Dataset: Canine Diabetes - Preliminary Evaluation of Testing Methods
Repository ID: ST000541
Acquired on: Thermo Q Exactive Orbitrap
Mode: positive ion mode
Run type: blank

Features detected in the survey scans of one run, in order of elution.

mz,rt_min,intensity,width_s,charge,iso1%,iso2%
84.0576,15.69,1.0e5,2,-,-,-
98.9608,15.69,7.4e4,9,-,-,-
89.0081,15.70,4.7e5,2,-,-,-
113.0705,15.70,3.8e5,1,-,-,-
81.5204,15.70,3.4e5,5,-,-,-
128.1180,15.70,2.4e5,4,-,-,-
140.0817,15.70,1.8e5,2,-,-,-
128.0819,15.70,1.4e5,2,-,-,-
102.0658,15.70,1.1e5,17,-,-,-
142.0974,15.70,9.4e4,2,-,-,-
929.2222,15.70,7.9e4,11,-,-,-
149.0819,15.70,7.4e4,4,-,-,-
91.0084,15.70,3.5e5,4,-,-,-
111.1424,15.70,7.6e4,1,-,-,-
87.0916,15.70,1.3e5,2,-,-,-
70.9910,15.71,1.7e5,4,-,-,-
84.0575,15.72,1.0e5,5,-,-,-
926.2683,15.73,1.8e5,29,-,-,-
429.2602,15.73,9.3e4,7,-,-,-
92.5031,15.73,2.9e5,1,-,-,-
235.2049,15.73,1.4e5,3,-,-,-
110.9894,15.75,3.2e5,3,-,-,-
924.2690,15.75,2.0e5,31,-,-,-
113.0704,15.76,1.9e5,1,-,-,-
219.1739,15.76,6.7e4,2,-,-,-
270.2783,15.77,2.9e5,3,1,21,-
70.9909,15.77,1.4e5,1,-,-,-
81.5204,15.78,2.9e5,1,-,-,-
92.0063,15.78,1.3e5,4,-,-,-
367.1880,15.79,2.3e5,3,1,19,37
925.2694,15.79,2.1e5,27,-,-,-
111.9857,15.79,1.2e5,3,-,-,-
91.0083,15.79,3.9e5,2,-,-,-
389.2676,15.79,1.1e5,9,-,-,-
114.5181,15.79,9.7e4,6,-,-,-
927.2675,15.80,1.0e5,27,-,-,-
427.2445,15.80,5.0e5,2,1,29,-
127.1115,15.80,4.6e5,3,-,-,-
422.2890,15.80,4.2e5,3,1,28,-
81.5203,15.80,2.9e5,1,-,-,-
